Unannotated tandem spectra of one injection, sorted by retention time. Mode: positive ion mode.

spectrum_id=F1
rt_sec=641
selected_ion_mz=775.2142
233.1765 / 411, 377.2153 / 353, 380.2468 / 622, 389.2505 / 327, 409.2649 / 513, 433.2754 / 392, 438.2876 / 588, 438.7870 / 421,
447.2936 / 469, 454.2859 / 467, 467.3102 / 436, 467.8068 / 413, 496.3285 / 345, 497.3264 / 351, 505.3333 / 353, 525.3475 / 353,
563.3782 / 333, 696.8064 / 999, 697.1414 / 810, 697.4777 / 849, 711.4753 / 390, 712.1583 / 362, 726.4890 / 444, 737.5101 / 372,
760.1815 / 867, 760.5171 / 927, 760.8436 / 417, 769.4882 / 337

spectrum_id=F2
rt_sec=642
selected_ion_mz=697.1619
117.0939 / 792, 389.2523 / 953, 409.2673 / 999, 419.2625 / 725, 424.2722 / 821, 447.2928 / 937, 453.2942 / 828, 482.3157 / 744,
621.4220 / 792, 679.4588 / 764

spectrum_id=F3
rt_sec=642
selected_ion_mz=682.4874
117.0945 / 679, 175.1366 / 534, 313.2002 / 399, 373.2332 / 414, 375.2391 / 482, 380.2463 / 415, 389.2522 / 794, 402.2592 / 490,
409.2668 / 546, 431.2805 / 592, 438.2925 / 473, 447.2928 / 832, 460.3000 / 434, 467.3110 / 422, 489.3250 / 553, 491.3165 / 418,
505.3323 / 696, 549.3629 / 426, 563.3782 / 630, 663.1176 / 543, 665.4453 / 437, 678.7030 / 717, 678.9444 / 866, 679.2044 / 713,
679.4538 / 999, 680.4652 / 972, 680.7170 / 833, 680.9638 / 746

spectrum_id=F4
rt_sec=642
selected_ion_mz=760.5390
99.0841 / 526, 157.1248 / 531, 175.1364 / 663, 424.2740 / 611, 439.2843 / 558, 475.3088 / 660, 496.3308 / 519, 548.3570 / 538,
697.1365 / 999, 697.4723 / 777, 709.4762 / 546, 711.4819 / 546, 711.8199 / 546, 712.1559 / 736, 745.5068 / 792, 758.5141 / 709

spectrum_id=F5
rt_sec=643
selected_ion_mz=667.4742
108.0898 / 116, 157.1250 / 89, 175.1375 / 86, 313.1992 / 84, 331.2113 / 87, 380.2457 / 87, 389.2484 / 88, 409.2718 / 161,
447.2907 / 158, 505.3362 / 119, 563.3770 / 93, 621.4193 / 68, 648.1068 / 882, 648.4435 / 999, 648.7750 / 547, 649.1130 / 219,
663.4485 / 70, 663.7936 / 158, 664.1226 / 314, 664.4529 / 199

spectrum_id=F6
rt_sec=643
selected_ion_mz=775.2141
117.0934 / 389, 175.1351 / 336, 186.1278 / 546, 389.2549 / 403, 409.2680 / 436, 438.2890 / 634, 453.2823 / 418, 467.3092 / 373,
496.3290 / 393, 505.3364 / 425, 541.3463 / 285, 599.3892 / 429, 621.4179 / 391, 628.4106 / 352, 648.1131 / 411, 679.4494 / 290,
682.1320 / 305, 682.4604 / 338, 696.8098 / 566, 697.1392 / 999, 697.4798 / 539, 711.4681 / 360, 737.5054 / 363, 745.5049 / 535,
745.8375 / 342, 760.1802 / 908, 760.5129 / 931, 760.8540 / 396

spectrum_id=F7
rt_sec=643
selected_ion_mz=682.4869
117.0941 / 454, 175.1370 / 437, 389.2533 / 534, 402.2625 / 482, 431.2836 / 502, 433.2766 / 511, 438.2879 / 447, 447.2912 / 474,
460.3007 / 509, 489.3241 / 521, 505.3390 / 461, 563.3809 / 488, 621.4178 / 495, 665.4468 / 504, 678.9498 / 634, 679.2043 / 383,
679.4606 / 999, 680.4644 / 593, 680.7167 / 439

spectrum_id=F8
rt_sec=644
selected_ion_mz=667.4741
115.0782 / 148, 117.0944 / 209, 157.1242 / 111, 175.1357 / 182, 233.1769 / 122, 331.2052 / 150, 351.2242 / 207, 371.2460 / 124,
380.2524 / 192, 389.2555 / 294, 409.2675 / 242, 438.2874 / 112, 447.2928 / 264, 448.2943 / 136, 467.3076 / 187, 496.3326 / 139,
505.3367 / 172, 525.3524 / 180, 545.3706 / 118, 563.3776 / 307, 621.4169 / 336, 648.1107 / 836, 648.4424 / 999, 648.7808 / 658,
649.1124 / 214, 663.7916 / 284, 664.1207 / 243, 664.4493 / 217

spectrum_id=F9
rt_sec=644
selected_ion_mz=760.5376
175.1380 / 733, 380.2493 / 639, 403.2552 / 577, 410.2588 / 650, 432.2791 / 836, 438.2899 / 808, 447.2921 / 741, 461.2873 / 736,
467.3116 / 666, 490.3140 / 911, 505.3287 / 700, 519.3405 / 872, 563.3823 / 652, 577.3768 / 713, 621.4204 / 999, 679.4738 / 911,
682.1326 / 900, 682.4672 / 958, 682.7975 / 644, 725.4641 / 591, 737.4996 / 941, 739.4824 / 636, 745.5021 / 811, 745.8408 / 927

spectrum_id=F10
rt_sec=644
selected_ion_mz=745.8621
99.0847 / 542, 117.0961 / 999, 157.1253 / 616, 410.2599 / 557, 424.2685 / 612, 439.2811 / 684, 447.2951 / 593, 467.3098 / 508,
468.2947 / 697, 482.3202 / 614, 496.3291 / 548, 497.3231 / 621, 504.3262 / 489, 555.3594 / 697, 563.3769 / 582, 682.1279 / 574,
682.4668 / 612, 696.8133 / 693, 697.1500 / 727, 697.4747 / 693, 726.1661 / 599, 726.4827 / 765, 737.4948 / 533

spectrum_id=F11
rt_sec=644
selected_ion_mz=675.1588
117.0946 / 782, 175.1354 / 450, 351.2264 / 411, 371.2401 / 352, 373.2401 / 400, 375.2373 / 513, 380.2476 / 729, 389.2535 / 648,
402.2613 / 839, 409.2685 / 908, 409.7699 / 325, 431.2828 / 999, 431.7853 / 507, 433.2773 / 524, 438.2927 / 748, 447.2966 / 734,
460.3024 / 898, 460.8100 / 442, 467.3088 / 670, 467.8109 / 332, 489.3244 / 448, 489.8245 / 385, 491.3191 / 442, 496.3317 / 369,
496.8294 / 369, 518.3454 / 616, 525.3535 / 415, 665.4457 / 358

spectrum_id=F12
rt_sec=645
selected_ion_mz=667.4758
108.0888 / 245, 117.0936 / 305, 157.1242 / 264, 175.1361 / 343, 313.1985 / 334, 371.2437 / 262, 380.2498 / 363, 389.2514 / 673,
409.2699 / 369, 438.2856 / 339, 447.2946 / 641, 467.3121 / 493, 496.3321 / 676, 505.3345 / 592, 525.3503 / 345, 563.3804 / 439,
621.4156 / 552, 648.1090 / 999, 648.4421 / 842, 648.7819 / 547

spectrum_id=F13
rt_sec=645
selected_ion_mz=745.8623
117.0949 / 625, 439.2845 / 634, 468.2999 / 632, 497.3174 / 737, 621.4186 / 764, 679.4592 / 591, 682.1301 / 625, 682.4716 / 963,
696.8087 / 767, 697.1433 / 999, 730.8278 / 851, 739.4794 / 664

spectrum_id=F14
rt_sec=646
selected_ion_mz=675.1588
117.0941 / 484, 175.1370 / 385, 344.2203 / 330, 371.2447 / 321, 373.2388 / 506, 375.2363 / 526, 380.2501 / 462, 389.2525 / 587,
402.2591 / 554, 402.7624 / 359, 409.2711 / 824, 409.7703 / 419, 431.2821 / 999, 433.2809 / 583, 438.2913 / 760, 447.2923 / 671,
460.3025 / 817, 460.8038 / 443, 467.3090 / 736, 489.3230 / 742, 491.3188 / 319, 496.3305 / 638, 496.8327 / 473, 505.3358 / 381,
518.3428 / 387, 525.3537 / 432, 554.3737 / 345, 563.3737 / 387

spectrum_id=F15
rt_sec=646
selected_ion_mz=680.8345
373.2368 / 197, 389.2531 / 257, 402.2599 / 215, 409.2679 / 286, 431.2826 / 266, 433.2798 / 251, 438.2879 / 191, 447.2915 / 258,
460.3040 / 263, 467.3113 / 297, 489.3231 / 233, 491.3195 / 182, 505.3367 / 278, 518.8510 / 182, 563.3768 / 254, 607.4042 / 196,
621.4197 / 234, 665.4443 / 284, 677.4592 / 793, 677.7090 / 999, 677.7918 / 300, 677.9613 / 906, 678.1366 / 238, 678.2072 / 512,
678.4569 / 573, 678.7010 / 459, 678.9503 / 309, 679.1979 / 186

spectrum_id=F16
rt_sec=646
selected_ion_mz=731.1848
117.0949 / 495, 157.1250 / 382, 175.1342 / 301, 375.2401 / 279, 405.2404 / 280, 417.2677 / 327, 447.2910 / 418, 463.2874 / 280,
467.3112 / 337, 475.3079 / 363, 496.3313 / 410, 504.3330 / 338, 533.3514 / 453, 563.3799 / 344, 667.7975 / 365, 679.4662 / 307,
682.1337 / 845, 682.4633 / 999, 682.7999 / 581, 683.1329 / 276, 711.4778 / 644, 711.8188 / 758, 712.1476 / 413, 714.4838 / 298,
715.2177 / 370, 727.4999 / 293, 728.4961 / 348, 728.9987 / 301

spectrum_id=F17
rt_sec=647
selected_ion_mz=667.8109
117.0941 / 503, 175.1354 / 363, 351.2274 / 353, 380.2465 / 536, 389.2501 / 715, 409.2686 / 708, 438.2864 / 768, 438.7906 / 392,
447.2920 / 999, 467.3084 / 692, 496.3301 / 571, 505.3336 / 729, 525.3506 / 346, 554.3717 / 379, 563.3774 / 613, 621.4189 / 620,
648.4379 / 490

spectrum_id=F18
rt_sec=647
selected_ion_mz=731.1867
117.0940 / 289, 233.1769 / 298, 388.2489 / 539, 389.2530 / 400, 405.2434 / 284, 438.2895 / 349, 446.2876 / 326, 447.2966 / 304,
453.2929 / 374, 467.3133 / 317, 475.3053 / 445, 482.3111 / 284, 505.3368 / 432, 682.1199 / 551, 682.4622 / 999, 682.7944 / 452,
711.4859 / 358, 711.8179 / 411

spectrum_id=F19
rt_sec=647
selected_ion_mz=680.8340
117.0940 / 294, 375.2371 / 253, 380.2465 / 258, 389.2517 / 278, 402.2581 / 262, 431.2793 / 296, 431.7831 / 238, 433.2775 / 267,
438.2897 / 297, 447.2927 / 400, 460.3022 / 306, 467.3082 / 257, 489.3251 / 234, 491.3189 / 287, 496.3282 / 299, 505.3328 / 351,
518.3458 / 242, 549.3661 / 234, 563.3777 / 276, 607.3973 / 317, 621.4163 / 340, 665.4421 / 240, 677.4573 / 913, 677.7053 / 999,
677.9567 / 878, 678.2058 / 603, 678.4543 / 428, 678.6966 / 474

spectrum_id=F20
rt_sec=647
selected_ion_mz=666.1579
117.0938 / 514, 175.1341 / 304, 186.1263 / 213, 233.1749 / 220, 313.1981 / 320, 351.2252 / 250, 380.2459 / 555, 389.2507 / 668,
409.2663 / 576, 409.7707 / 307, 438.2891 / 626, 438.7871 / 382, 447.2926 / 810, 467.3079 / 627, 467.8130 / 340, 496.3319 / 475,
496.8312 / 242, 505.3346 / 758, 525.3544 / 326, 563.3743 / 696, 564.3788 / 210, 621.4166 / 820, 662.7839 / 736, 663.1164 / 999,
663.4493 / 725, 663.7814 / 328

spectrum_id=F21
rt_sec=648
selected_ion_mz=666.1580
117.0938 / 443, 175.1354 / 401, 186.1258 / 308, 233.1772 / 314, 331.2098 / 330, 351.2259 / 322, 380.2461 / 616, 389.2486 / 865,
409.2670 / 677, 409.7691 / 346, 438.2883 / 796, 438.7906 / 465, 447.2914 / 951, 467.3078 / 701, 467.8112 / 485, 496.3273 / 667,
496.8319 / 305, 505.3315 / 999, 525.3502 / 478, 554.3716 / 381, 563.3738 / 642, 621.4140 / 795, 662.7820 / 452, 663.1174 / 725,
663.4477 / 556

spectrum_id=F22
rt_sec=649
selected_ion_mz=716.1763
99.0839 / 135, 117.0933 / 164, 132.1044 / 135, 137.1092 / 140, 157.1044 / 136, 175.1335 / 202, 342.2224 / 131, 389.2501 / 204,
409.2638 / 147, 424.2684 / 152, 438.2886 / 147, 447.2873 / 140, 505.3316 / 178, 621.4152 / 187, 667.4562 / 446, 667.7886 / 657,
668.1229 / 333, 679.4580 / 206, 696.8021 / 651, 697.1364 / 717, 697.4751 / 398, 697.8085 / 166, 712.4834 / 207, 712.8162 / 253,
713.1473 / 187, 713.9786 / 596, 714.2323 / 999, 714.4786 / 883

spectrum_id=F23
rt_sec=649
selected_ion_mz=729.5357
117.0931 / 256, 157.1241 / 210, 175.1347 / 187, 388.2437 / 165, 389.2523 / 239, 409.2656 / 197, 417.2659 / 172, 438.2856 / 167,
446.2895 / 177, 446.7867 / 163, 447.2896 / 184, 475.3064 / 187, 482.3145 / 165, 505.3296 / 211, 533.3496 / 193, 667.7969 / 225,
679.4536 / 190, 682.1242 / 359, 682.4620 / 378, 682.7943 / 319, 695.4510 / 199, 725.8199 / 458, 725.9780 / 302, 726.1524 / 999,
726.2243 / 208, 726.4882 / 809, 726.8224 / 542, 727.1605 / 273

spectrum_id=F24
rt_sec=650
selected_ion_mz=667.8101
117.0942 / 566, 380.2478 / 666, 389.2518 / 785, 409.2678 / 999, 438.2897 / 862, 447.2927 / 986, 467.3098 / 838, 496.3297 / 696,
505.3371 / 723, 563.3774 / 680, 621.4205 / 866

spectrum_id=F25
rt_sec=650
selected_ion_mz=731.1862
117.0940 / 627, 157.1258 / 567, 389.2504 / 648, 409.2677 / 771, 417.2622 / 632, 446.2853 / 705, 447.2962 / 795, 475.3067 / 999,
504.3287 / 668, 505.3331 / 656, 533.3500 / 566, 667.4564 / 570, 667.7945 / 737, 679.4565 / 753

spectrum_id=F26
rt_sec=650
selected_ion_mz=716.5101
117.0936 / 276, 157.1240 / 280, 175.1377 / 232, 380.2476 / 232, 395.2545 / 334, 419.2660 / 255, 438.2853 / 278, 447.2917 / 298,
453.2909 / 264, 453.7994 / 268, 467.3092 / 248, 482.3156 / 394, 511.3384 / 318, 621.4155 / 340, 667.4586 / 460, 667.7895 / 693,
668.1212 / 592, 668.4583 / 282, 679.4596 / 271, 696.8066 / 421, 697.1429 / 475, 709.4725 / 257, 712.8258 / 232, 713.9826 / 808,
714.2303 / 978, 714.4865 / 999, 714.7357 / 681, 714.9696 / 654

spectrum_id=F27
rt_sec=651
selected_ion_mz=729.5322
117.0946 / 315, 175.1362 / 345, 409.2650 / 471, 417.2676 / 427, 431.2859 / 250, 446.2899 / 404, 447.2917 / 300, 463.2873 / 252,
475.3060 / 530, 504.3297 / 265, 505.3311 / 276, 525.3494 / 239, 533.3525 / 291, 562.3706 / 253, 563.3734 / 251, 667.4573 / 390,
667.7932 / 328, 668.1284 / 329, 679.4589 / 255, 682.1310 / 312, 682.4611 / 263, 695.4539 / 286, 725.8192 / 699, 726.1588 / 999,
726.2309 / 262, 726.4899 / 771, 726.8253 / 306, 727.4895 / 266

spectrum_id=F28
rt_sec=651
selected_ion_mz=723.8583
133.0899 / 117, 175.1370 / 182, 380.2480 / 159, 388.2459 / 146, 389.2521 / 175, 395.2529 / 121, 405.2471 / 131, 409.2680 / 151,
417.2673 / 328, 438.2947 / 150, 446.2852 / 209, 447.2914 / 198, 453.2968 / 134, 467.3084 / 147, 475.3035 / 276, 504.3315 / 237,
505.3344 / 230, 525.3492 / 140, 533.3459 / 121, 562.3723 / 122, 621.4195 / 138, 667.4551 / 999, 667.7899 / 951, 668.1235 / 695,
668.4594 / 209, 682.1281 / 214, 682.4691 / 158, 721.4820 / 139

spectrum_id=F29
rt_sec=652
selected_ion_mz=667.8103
380.2482 / 629, 389.2535 / 850, 409.2704 / 932, 438.2921 / 973, 447.2943 / 999, 467.3122 / 953, 496.3326 / 610, 505.3363 / 926,
563.3785 / 812, 621.4213 / 921

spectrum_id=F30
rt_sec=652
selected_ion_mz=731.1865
117.0953 / 718, 389.2567 / 637, 438.2892 / 736, 446.2894 / 805, 447.2957 / 732, 463.2907 / 623, 475.3104 / 999, 504.3306 / 748,
505.3374 / 715, 563.3728 / 600, 621.4216 / 704, 667.4588 / 800, 667.7928 / 789, 679.4663 / 633, 695.4579 / 662, 716.4933 / 831

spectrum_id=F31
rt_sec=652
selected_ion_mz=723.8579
117.0951 / 153, 175.1359 / 148, 380.2456 / 189, 388.2442 / 190, 389.2502 / 171, 409.2678 / 252, 417.2683 / 228, 438.2926 / 190,
446.2912 / 247, 467.3127 / 172, 475.3108 / 322, 475.8152 / 151, 496.3275 / 145, 504.3330 / 123, 511.3376 / 125, 533.3454 / 186,
562.3718 / 143, 621.4146 / 134, 667.4582 / 749, 667.7933 / 999, 668.1274 / 470, 668.4606 / 262, 682.4686 / 134, 701.4811 / 203,
701.8144 / 242, 702.1523 / 136, 721.4827 / 171, 721.8226 / 180

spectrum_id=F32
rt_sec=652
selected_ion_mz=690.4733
667.4595 / 822, 667.7938 / 999, 668.1281 / 720, 668.4629 / 314, 668.7951 / 133, 671.2000 / 45, 686.8049 / 80, 687.1392 / 112,
687.4737 / 113, 687.8105 / 38, 688.4700 / 47, 688.7145 / 40, 688.9698 / 33

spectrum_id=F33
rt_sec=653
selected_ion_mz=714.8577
108.0905 / 286, 117.0953 / 332, 380.2490 / 362, 389.2540 / 264, 395.2577 / 420, 409.2636 / 348, 419.2590 / 269, 424.2722 / 353,
438.2940 / 367, 447.2922 / 385, 453.2959 / 387, 467.3122 / 367, 482.3206 / 355, 496.3350 / 299, 505.3379 / 360, 511.3419 / 288,
621.4244 / 265, 651.4310 / 388, 667.4620 / 869, 667.7932 / 999, 668.1235 / 760, 668.4620 / 371, 709.4697 / 305, 711.4839 / 500,
711.8193 / 934, 712.1539 / 492, 712.4855 / 429

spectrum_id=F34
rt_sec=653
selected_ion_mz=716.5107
175.1362 / 400, 409.2701 / 414, 419.2610 / 438, 424.2740 / 479, 438.2914 / 503, 447.2972 / 413, 453.2986 / 623, 467.3114 / 522,
482.3169 / 429, 621.4203 / 407, 651.4289 / 411, 667.4650 / 577, 667.7932 / 706, 668.1257 / 446, 668.4620 / 404, 679.4639 / 435,
709.4672 / 411, 713.9807 / 705, 714.2351 / 999, 714.4835 / 843, 714.7359 / 557, 714.9828 / 460

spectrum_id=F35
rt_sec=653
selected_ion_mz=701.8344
87.0479 / 90, 115.0771 / 97, 117.0952 / 147, 132.1049 / 207, 157.1266 / 83, 175.1378 / 149, 233.1766 / 114, 380.2444 / 98,
433.2802 / 82, 447.2980 / 105, 489.3224 / 93, 505.3388 / 93, 621.4229 / 103, 660.2001 / 90, 667.7897 / 117, 679.4702 / 84,
681.9476 / 129, 682.1331 / 999, 682.1976 / 117, 682.4681 / 962, 682.7145 / 103, 682.8046 / 499, 683.1350 / 141, 683.4738 / 80,
698.1461 / 149, 698.4850 / 99, 700.2137 / 83

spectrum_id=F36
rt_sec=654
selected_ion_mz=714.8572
117.0930 / 364, 175.1377 / 343, 409.2709 / 497, 419.2623 / 442, 424.2745 / 355, 438.2884 / 338, 447.2977 / 492, 453.2971 / 535,
467.3107 / 551, 482.3187 / 386, 505.3372 / 379, 511.3417 / 378, 540.3586 / 328, 563.3767 / 434, 621.4209 / 441, 651.4324 / 376,
667.4600 / 999, 667.7935 / 913, 668.1320 / 717, 668.4641 / 486, 679.4634 / 540, 711.4803 / 553, 711.8216 / 706, 712.1514 / 487,
712.4882 / 324

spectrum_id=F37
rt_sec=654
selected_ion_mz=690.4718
667.4599 / 828, 667.7938 / 999, 668.1279 / 710, 668.4635 / 276, 668.7990 / 107, 669.1335 / 41, 671.1986 / 45, 686.8062 / 269,
687.1417 / 382, 687.4744 / 293, 687.8076 / 144, 688.1390 / 49, 688.4671 / 42

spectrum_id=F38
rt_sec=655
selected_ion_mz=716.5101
117.0945 / 339, 389.2525 / 332, 395.2551 / 347, 424.2728 / 346, 438.2912 / 422, 453.2954 / 453, 467.3119 / 483, 482.3159 / 440,
496.3309 / 361, 505.3364 / 389, 667.7943 / 509, 668.1287 / 329, 713.9805 / 590, 714.2349 / 999, 714.4855 / 750, 714.9767 / 374

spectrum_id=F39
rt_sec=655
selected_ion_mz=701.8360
117.0927 / 203, 132.1059 / 289, 175.1348 / 193, 186.1283 / 219, 375.2344 / 179, 380.2470 / 238, 402.2633 / 188, 409.2704 / 283,
431.2805 / 290, 433.2782 / 200, 447.2896 / 291, 460.3036 / 220, 467.3098 / 266, 489.3275 / 187, 491.3233 / 195, 505.3347 / 309,
525.3511 / 214, 549.3610 / 183, 563.3760 / 178, 621.4212 / 196, 679.4635 / 338, 682.1386 / 639, 682.4683 / 999, 682.8015 / 358

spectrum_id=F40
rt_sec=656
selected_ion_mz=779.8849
99.0852 / 309, 115.0782 / 352, 117.0952 / 344, 157.1264 / 316, 175.1344 / 271, 233.1785 / 278, 359.2254 / 305, 438.2876 / 318,
438.7939 / 260, 447.2914 / 263, 453.2968 / 288, 467.3127 / 263, 468.3019 / 365, 519.3278 / 263, 667.4636 / 457, 667.8066 / 410,
668.1246 / 367, 679.4689 / 243, 701.4823 / 565, 716.1591 / 800, 716.4919 / 999, 716.8227 / 730, 730.8258 / 485, 731.1711 / 612,
731.5007 / 363, 760.5092 / 448, 764.8567 / 263, 777.5178 / 243

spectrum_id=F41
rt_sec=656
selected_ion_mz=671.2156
667.4578 / 219, 667.7924 / 999, 668.1271 / 872, 668.4618 / 388, 668.7967 / 149, 669.1288 / 45

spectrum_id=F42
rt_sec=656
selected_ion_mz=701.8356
117.0934 / 687, 389.2500 / 856, 409.2716 / 640, 409.7720 / 422, 431.2816 / 719, 433.2787 / 440, 438.2889 / 573, 447.2928 / 976,
460.3022 / 749, 467.3086 / 426, 489.3210 / 527, 491.3183 / 624, 496.3353 / 484, 505.3364 / 532, 547.3706 / 419, 563.3748 / 496,
607.4100 / 481, 621.4155 / 595, 679.4568 / 483, 682.1378 / 528, 682.2071 / 465, 682.4647 / 999, 682.7983 / 467

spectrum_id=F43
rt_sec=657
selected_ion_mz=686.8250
117.0952 / 61, 157.1265 / 33, 175.1361 / 34, 380.2473 / 49, 389.2502 / 41, 409.2663 / 58, 438.2863 / 37, 438.7973 / 32,
447.2893 / 53, 467.3078 / 52, 496.3278 / 49, 505.3310 / 47, 525.3518 / 57, 563.3723 / 42, 621.4143 / 57, 667.4571 / 961,
667.7900 / 999, 668.1246 / 561, 668.4601 / 229, 668.7949 / 66, 670.9478 / 67, 671.2006 / 65, 671.4523 / 69, 679.4625 / 90,
682.7989 / 56, 683.1354 / 215, 683.4697 / 203, 683.7993 / 55

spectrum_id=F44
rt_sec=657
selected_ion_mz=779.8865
115.0794 / 404, 117.0971 / 355, 175.1348 / 543, 216.9267 / 413, 366.2368 / 410, 409.2668 / 384, 438.2868 / 419, 439.2826 / 407,
447.2959 / 523, 468.3065 / 453, 505.3374 / 352, 519.3320 / 393, 555.3748 / 358, 563.3763 / 381, 667.4508 / 901, 667.7921 / 422,
668.1209 / 545, 701.4854 / 745, 702.1535 / 419, 716.1541 / 869, 716.4955 / 999, 716.8309 / 609, 731.1563 / 580, 731.4949 / 338,
739.4835 / 335, 760.8547 / 347, 764.8398 / 491, 765.5038 / 444

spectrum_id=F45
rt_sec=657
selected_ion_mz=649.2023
87.0486 / 298, 99.0843 / 339, 115.0778 / 460, 157.1268 / 324, 177.1205 / 287, 216.9253 / 449, 371.2462 / 373, 388.7519 / 302,
389.2580 / 456, 403.2485 / 324, 446.2923 / 686, 447.2780 / 298, 463.2847 / 392, 467.2907 / 287, 489.3081 / 321, 505.3292 / 585,
541.3540 / 343, 562.3729 / 362, 563.3736 / 336, 591.4013 / 298, 612.9161 / 298, 645.6824 / 675, 645.9158 / 547, 646.1832 / 475,
646.4191 / 287, 646.4690 / 294, 647.4305 / 999

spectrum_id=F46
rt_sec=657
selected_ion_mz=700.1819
117.0944 / 316, 175.1351 / 405, 371.2394 / 263, 375.2371 / 311, 389.2517 / 367, 402.2600 / 287, 409.2646 / 466, 431.2797 / 476,
433.2787 / 320, 447.2886 / 270, 460.3032 / 381, 467.3080 / 268, 489.3227 / 517, 505.3363 / 364, 518.3387 / 372, 525.3528 / 272,
621.4213 / 384, 665.4420 / 314, 682.1310 / 404, 696.7103 / 428, 696.8082 / 436, 696.9633 / 391, 697.1375 / 999, 697.2112 / 268,
697.4733 / 923, 697.8005 / 252

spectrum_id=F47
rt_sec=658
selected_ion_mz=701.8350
375.2344 / 795, 380.2435 / 621, 389.2489 / 757, 402.2602 / 936, 409.2695 / 719, 431.2782 / 884, 433.2749 / 738, 438.2910 / 810,
447.2918 / 957, 460.3033 / 999, 467.3097 / 880, 489.3217 / 847, 491.3169 / 624, 496.3291 / 765, 518.3425 / 672, 563.3766 / 805,
621.4154 / 670, 679.4625 / 932, 682.1301 / 665, 682.4625 / 675

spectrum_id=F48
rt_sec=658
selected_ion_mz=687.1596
117.0941 / 144, 175.1366 / 78, 244.1672 / 78, 313.1990 / 101, 380.2457 / 108, 389.2496 / 132, 409.2655 / 111, 438.2934 / 123,
438.7939 / 93, 447.2919 / 123, 467.3105 / 160, 496.3324 / 115, 496.8282 / 100, 505.3336 / 170, 525.3605 / 88, 563.3714 / 127,
621.4197 / 126, 667.4577 / 999, 667.7894 / 963, 668.1254 / 633, 668.4583 / 170, 668.7948 / 88, 670.9467 / 108, 671.1989 / 138,
671.4449 / 98, 679.4567 / 137, 680.4539 / 73, 685.4545 / 105

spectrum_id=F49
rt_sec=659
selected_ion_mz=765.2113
380.2509 / 275, 402.2594 / 229, 439.2794 / 309, 447.2914 / 207, 467.3028 / 220, 468.2984 / 237, 505.3365 / 211, 526.3397 / 246,
667.7859 / 246, 668.1208 / 320, 686.8069 / 340, 701.4777 / 367, 701.8120 / 556, 702.1458 / 280, 702.4866 / 247, 716.1572 / 569,
716.4880 / 999, 716.8279 / 378, 717.1638 / 366, 717.4930 / 241, 745.4958 / 298, 745.8345 / 466, 746.5117 / 229, 750.5081 / 220,
761.7665 / 440, 762.0110 / 211, 762.2732 / 254, 763.0192 / 238

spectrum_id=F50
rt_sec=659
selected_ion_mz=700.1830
373.2354 / 372, 375.2329 / 466, 380.2458 / 388, 389.2527 / 483, 402.2592 / 408, 409.2668 / 461, 431.2789 / 799, 433.2775 / 549,
438.2882 / 537, 447.2920 / 625, 460.3024 / 566, 467.3058 / 523, 489.3221 / 634, 491.3174 / 364, 496.3300 / 387, 518.3414 / 584,
547.3621 / 412, 549.3579 / 439, 621.4128 / 504, 665.4399 / 400, 679.4591 / 409, 696.7154 / 999, 696.8035 / 511, 696.9589 / 835,
697.1389 / 734, 697.2101 / 693, 697.4672 / 857

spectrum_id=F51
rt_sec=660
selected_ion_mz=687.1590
87.0481 / 143, 117.0938 / 262, 157.1255 / 151, 175.1360 / 179, 186.1268 / 183, 313.2039 / 174, 351.2305 / 152, 380.2468 / 172,
389.2536 / 242, 409.2679 / 368, 409.7664 / 143, 438.2917 / 318, 438.7906 / 167, 447.2940 / 368, 467.3116 / 386, 467.8149 / 177,
496.3295 / 219, 505.3368 / 336, 525.3533 / 209, 563.3782 / 237, 621.4174 / 249, 667.4562 / 999, 667.7917 / 996, 668.1296 / 405,
668.4594 / 164, 679.4623 / 354, 680.4625 / 195, 685.4474 / 245

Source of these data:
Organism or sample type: Mus musculus
Acquired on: impact
Time: day 28 post-infection
Health: healthy
Treatment: uninfected control
Method: LC-MS C18 positive ESI, maXis Impact
Extract: 50% methanol
Infection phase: post
Material: feces
Latitude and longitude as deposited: 32.84 N, 117.26 W
